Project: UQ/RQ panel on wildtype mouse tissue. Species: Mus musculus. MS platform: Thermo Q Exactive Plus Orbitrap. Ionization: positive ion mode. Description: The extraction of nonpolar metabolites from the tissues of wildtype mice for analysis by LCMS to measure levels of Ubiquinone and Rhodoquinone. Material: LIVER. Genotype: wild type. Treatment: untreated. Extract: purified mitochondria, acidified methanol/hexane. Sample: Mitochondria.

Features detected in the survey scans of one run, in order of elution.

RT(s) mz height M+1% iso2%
610 872.713 2.3e4 - -
611 764.749 6.9e4 - -
611 830.402 5.0e4 - -
611 853.561 3.9e4 - -
611 880.445 2.5e4 - -
611 826.477 1.9e4 - -
611 842.454 2.3e4 - -
611 845.460 2.1e4 - -
611 848.615 2.0e4 - -
611 830.425 4.4e4 - -
611 992.497 2.3e4 - -
611 907.511 5.0e4 - -
611 703.572 3.5e4 - -
611 926.542 2.2e4 - -
611 735.429 2.7e4 - -
611 740.303 6.7e4 - -
611 844.476 2.5e4 - -
612 805.506 3.0e4 - -
612 908.530 2.7e4 - -
612 857.534 3.3e4 - -
612 823.453 2.8e4 - -
612 792.994 1.9e4 - -
612 874.487 3.7e4 - -
612 853.579 3.3e4 - -
612 874.496 3.1e4 61 -
612 857.518 2.4e4 - -
612 879.571 3.2e4 - -
612 890.585 3.2e4 - -
612 844.464 2.9e4 - -
613 849.473 3.3e4 - -
613 971.432 2.1e4 - -
613 804.493 5.9e4 - -
613 830.403 4.7e4 - -
613 830.563 2.5e4 - -
613 805.482 3.1e4 - -
613 842.453 2.6e4 - -
613 868.462 1.9e4 - -
613 940.472 2.6e4 - -
613 822.436 4.0e4 - -
613 831.412 3.0e4 - -
613 826.492 2.0e4 - -
613 969.433 1.9e4 - -
613 879.587 3.1e4 - -
613 801.681 2.1e4 - -
613 730.544 1.9e4 - -
614 771.998 3.0e4 - -
614 822.449 4.4e4 - -
614 994.498 2.1e4 - -
614 891.461 1.9e4 - -
614 943.478 2.1e4 - -
614 764.748 6.2e4 - -
614 929.776 3.5e4 - -
614 820.584 7.3e4 - -
614 771.588 4.1e4 - -
614 874.504 3.0e4 - -
614 815.548 2.9e4 - -
614 805.510 2.5e4 - -
615 764.293 6.6e4 - -
615 766.303 3.6e4 - -
615 795.438 2.5e4 - -
615 854.425 4.8e4 - -
615 863.435 2.3e4 - -
615 832.431 1.9e4 - -
615 764.978 1.8e4 - -
615 846.461 3.2e4 - -
615 774.580 2.8e4 - -
615 785.001 2.4e4 - -
615 839.566 2.4e4 - -
615 857.421 2.1e4 - -
615 942.475 2.1e4 - -
615 898.481 2.7e4 - -
615 969.447 1.9e4 - -
616 805.493 3.1e4 - -
616 747.573 3.2e4 - -
616 814.702 5.4e4 - -
616 794.440 3.2e4 - -
616 893.469 1.8e4 - -
616 884.546 3.3e4 - -
616 740.875 3.1e4 - -
616 900.550 4.0e4 - -
616 926.519 1.9e4 - -
617 830.559 2.7e4 - -
617 824.609 2.2e4 - -
617 814.675 5.7e4 - -
617 723.510 1.9e4 - -
617 943.480 2.5e4 - -
617 857.517 2.4e4 - -
617 872.713 2.1e4 - -
617 992.501 2.0e4 - -
617 702.510 1.8e4 - -
617 766.304 3.7e4 - -
617 841.438 3.4e4 - -
617 794.419 3.4e4 - -
617 851.491 2.1e4 - -
617 844.468 2.0e4 82 -
617 880.437 1.9e4 - -
617 941.483 4.4e4 - -
617 740.797 8.6e4 41 -
617 853.573 3.8e4 - -
617 765.816 3.6e4 - -
617 968.473 2.0e4 - -
617 740.742 7.7e4 - -
617 771.565 4.2e4 - -
617 911.550 3.8e4 - -
617 776.529 3.0e4 - -
618 764.746 7.6e4 - -
618 772.600 3.9e4 - -
618 940.461 2.0e4 - -
618 854.422 3.5e4 - -
618 898.482 1.9e4 - -
618 778.539 4.6e4 - -
618 942.477 2.4e4 - -
618 847.461 2.0e4 - -
618 764.232 6.2e4 - -
618 829.557 4.7e4 - -
618 854.569 2.0e4 - -
618 831.435 2.0e4 - -
618 862.427 2.1e4 72 -
618 923.502 2.7e4 - -
618 912.552 1.9e4 - -
618 730.544 1.9e4 - -
619 740.169 2.5e4 - -
619 923.491 2.1e4 - -
619 773.588 1.9e4 - -
619 766.304 4.6e4 - -
619 740.302 6.1e4 - -
619 854.396 3.1e4 - -
619 819.440 2.7e4 - -
619 840.573 2.0e4 - -
619 858.537 3.4e4 - -
619 841.451 2.8e4 - -
619 795.570 2.2e4 - -
619 801.676 2.2e4 - -
620 798.439 2.2e4 - -
620 929.767 2.8e4 - -
620 665.461 2.2e4 - -
620 826.480 2.0e4 - -
620 857.517 2.5e4 - -
620 992.497 2.0e4 - -
620 778.477 5.1e4 - -
620 858.523 3.1e4 - -
620 923.500 2.2e4 - -
620 943.472 2.0e4 - -
620 940.469 2.0e4 - -
620 774.541 4.5e4 - -
620 913.452 2.6e4 - -
620 766.909 2.4e4 - -
620 794.431 3.7e4 - -
621 771.585 4.4e4 - -
621 765.815 3.3e4 - -
621 830.561 2.6e4 - -
621 916.458 1.8e4 - -
621 798.584 2.5e4 - -
621 692.514 3.0e4 - -
621 901.553 2.6e4 - -
621 822.445 4.2e4 - -
621 754.541 2.4e4 - -
621 841.451 2.3e4 84 -
621 862.550 2.8e4 - -
621 858.535 3.5e4 - -
621 884.534 3.4e4 - -
621 805.474 2.8e4 - -
621 923.489 2.8e4 - -
621 855.410 2.3e4 - -
621 875.499 2.0e4 - -
621 798.600 2.8e4 - -
622 821.579 3.5e4 - -
622 874.491 2.8e4 - -
622 900.744 2.2e4 - -
622 841.440 3.6e4 - -
622 794.438 2.3e4 - -
622 854.561 2.0e4 - -
622 820.446 5.3e4 - -
622 826.490 2.1e4 - -
622 789.632 3.2e4 - -
622 804.495 6.3e4 56 -
622 766.764 5.6e4 - -
622 856.408 4.0e4 - -
622 942.470 2.1e4 - -
622 969.438 1.9e4 - -
623 857.514 2.4e4 - -
623 704.575 2.3e4 - -
623 908.530 3.7e4 - -
623 890.449 2.4e4 - -
623 773.003 2.1e4 - -
623 912.558 2.0e4 - -
623 747.572 3.4e4 - -
623 898.479 2.1e4 - -
623 766.304 4.6e4 - -
623 772.600 3.7e4 - -
623 943.475 2.2e4 - -
623 900.744 2.1e4 - -
623 928.582 2.0e4 - -
623 874.507 2.5e4 - -
623 766.909 2.3e4 - -
623 797.445 1.9e4 - -
623 969.429 1.8e4 - -
624 814.526 6.6e4 - -
624 824.464 5.7e4 - -
624 854.395 3.6e4 - -
624 844.462 1.9e4 - -
624 928.769 4.5e4 - -
624 966.474 2.1e4 - -
624 925.517 3.6e4 - -
624 862.425 1.9e4 - -
625 798.437 2.1e4 - -
625 862.561 2.7e4 - -
625 839.555 2.0e4 - -
625 801.679 1.9e4 - -
625 928.761 4.5e4 - -
625 858.539 3.3e4 - -
625 890.449 2.5e4 - -
625 844.454 2.2e4 - -
625 926.524 2.2e4 - -
625 771.584 4.8e4 - -
625 779.535 4.2e4 - -
625 772.581 3.9e4 - -
625 915.456 2.3e4 - -
625 854.560 2.3e4 - -
625 943.476 2.0e4 - -
626 854.421 3.2e4 - -
626 798.589 2.9e4 - -
626 817.568 5.8e4 - -
626 735.432 2.0e4 - -
626 858.518 2.8e4 - -
626 857.530 2.6e4 - -
626 971.420 1.9e4 - -
626 913.439 3.4e4 - -
626 820.449 6.3e4 - -
626 867.459 3.8e4 - -
626 855.421 2.1e4 - -
626 923.498 2.4e4 - -
626 880.435 2.0e4 - -
626 914.451 1.9e4 - -
627 890.449 2.6e4 - -
627 848.463 4.2e4 - -
627 821.448 4.0e4 - -
627 822.448 3.7e4 - -
627 884.527 3.0e4 - -
627 857.431 2.1e4 - -
627 850.477 5.2e4 - -
627 842.452 1.8e4 - -
627 907.514 6.1e4 - -
627 926.523 2.3e4 - -
628 818.432 5.0e4 68 -
628 857.512 2.3e4 - -
628 804.496 6.6e4 - -
628 856.410 4.7e4 - -
628 794.423 4.2e4 - -
628 805.482 3.9e4 - -
628 858.539 3.5e4 - -
628 890.578 2.9e4 - -
628 795.442 2.4e4 - -
628 849.475 2.3e4 - -
628 841.438 3.5e4 - -
628 751.530 2.5e4 - -
628 830.552 1.9e4 - -
628 874.506 3.1e4 - -
628 851.490 2.7e4 - -
628 900.740 2.5e4 - -
628 844.465 1.9e4 - -
628 764.631 7.6e4 - -
628 779.533 5.5e4 - -
628 862.424 2.0e4 - -
628 767.649 4.3e4 - -
628 795.573 2.1e4 - -
628 916.463 1.9e4 - -
629 901.549 2.3e4 - -
629 826.493 2.0e4 - -
629 940.471 2.3e4 - -
629 899.492 2.1e4 - -
629 928.770 4.4e4 - -
629 800.618 1.9e4 - -
629 900.573 3.3e4 - -
629 854.421 3.1e4 - -
629 913.444 3.1e4 - -
629 767.830 2.7e4 - -
629 822.444 3.9e4 - -
630 884.542 3.5e4 - -
630 868.471 2.2e4 51 -
630 925.509 2.7e4 - -
630 916.458 2.0e4 - -
630 776.537 3.2e4 - -
630 848.615 2.0e4 - -
630 740.303 4.5e4 - -
630 822.439 3.5e4 - -
630 928.582 2.2e4 - -
630 795.575 1.9e4 - -
630 764.293 3.9e4 - -
630 857.530 3.0e4 - -
630 764.233 4.5e4 - -
630 766.165 2.1e4 - -
630 773.586 1.9e4 - -
630 898.485 2.0e4 - -
631 913.433 3.1e4 - -
631 794.437 3.1e4 - -
631 900.743 2.0e4 - -
631 826.484 2.0e4 - -
631 805.486 3.3e4 - -
632 754.543 2.1e4 - -
632 928.760 4.0e4 - -
632 853.569 3.5e4 - -
632 848.457 3.4e4 - -
632 841.452 2.3e4 - -
632 880.583 2.3e4 - -
632 872.472 1.9e4 - -
632 794.421 3.2e4 - -
633 858.536 3.6e4 - -
633 929.764 2.7e4 - -
633 772.598 4.3e4 - -
633 890.603 3.2e4 - -
633 765.236 2.0e4 - -
634 803.476 3.2e4 - -
634 839.564 2.4e4 - -
634 926.524 2.2e4 - -
634 830.549 2.3e4 - -
634 912.561 2.3e4 - -
634 814.677 5.3e4 - -
634 928.761 4.6e4 - -
634 853.560 2.9e4 - -
634 815.705 2.6e4 - -
634 897.475 2.5e4 - -
635 821.591 3.9e4 - -
635 913.441 2.7e4 - -
635 846.464 1.9e4 - -
635 829.554 5.0e4 - -
635 851.497 2.0e4 - -
635 795.568 2.4e4 - -
635 805.509 3.0e4 - -
635 900.551 3.4e4 - -
635 880.584 2.3e4 - -
635 830.538 2.2e4 - -
636 820.589 6.1e4 - -
636 929.762 2.7e4 - -
636 765.236 2.1e4 - -
636 754.552 1.9e4 - -
636 822.455 3.8e4 - -
636 841.436 2.2e4 - -
636 747.575 3.2e4 - -
636 826.494 1.9e4 - -
636 897.485 2.3e4 - -
636 826.475 2.2e4 - -
636 901.554 2.1e4 - -
637 913.456 2.0e4 - -
637 874.505 2.5e4 64 -
637 840.575 1.9e4 - -
637 802.474 5.4e4 - -
637 928.774 4.9e4 - -
637 911.571 4.6e4 - -
637 814.702 5.4e4 - -
637 824.458 3.7e4 - -
637 863.566 2.0e4 - -
638 851.503 1.8e4 - -
638 857.524 4.0e4 - -
638 848.474 3.0e4 - -
638 822.443 3.0e4 - -
638 821.453 2.4e4 - -
638 900.551 3.5e4 - -
638 841.440 2.3e4 - -
638 925.517 3.6e4 - -
638 818.573 3.0e4 - -
638 803.488 2.4e4 - -
638 931.523 2.3e4 - -
638 908.524 3.1e4 - -
639 801.678 1.9e4 - -
639 912.558 1.9e4 - -
639 804.498 5.8e4 - -
639 901.576 2.4e4 - -
639 800.622 1.9e4 - -
639 803.477 2.6e4 - -
639 821.451 2.3e4 - -
639 818.574 2.6e4 - -
639 833.244 2.0e4 63 -
639 846.464 1.9e4 - -
639 867.468 2.5e4 - -
640 815.691 2.8e4 - -
640 805.489 2.6e4 - -
640 754.475 2.1e4 - -
640 798.600 3.5e4 - -
640 874.519 2.6e4 - -
640 822.454 2.8e4 - -
640 771.578 4.2e4 - -
640 897.484 2.5e4 - -
640 912.568 2.2e4 - -
641 926.527 2.1e4 - -
641 815.704 2.7e4 - -
641 907.516 5.1e4 - -
641 928.774 4.1e4 55 -
641 848.457 2.9e4 - -
641 804.496 5.1e4 - -
641 802.472 4.7e4 - -
641 824.468 3.6e4 - -
641 912.556 1.9e4 - -
641 841.453 1.9e4 - -
641 772.596 4.5e4 - -
641 858.534 3.8e4 - -
641 803.485 2.5e4 - -
641 826.487 2.0e4 - -
642 814.703 5.3e4 - -
642 747.580 3.5e4 - -
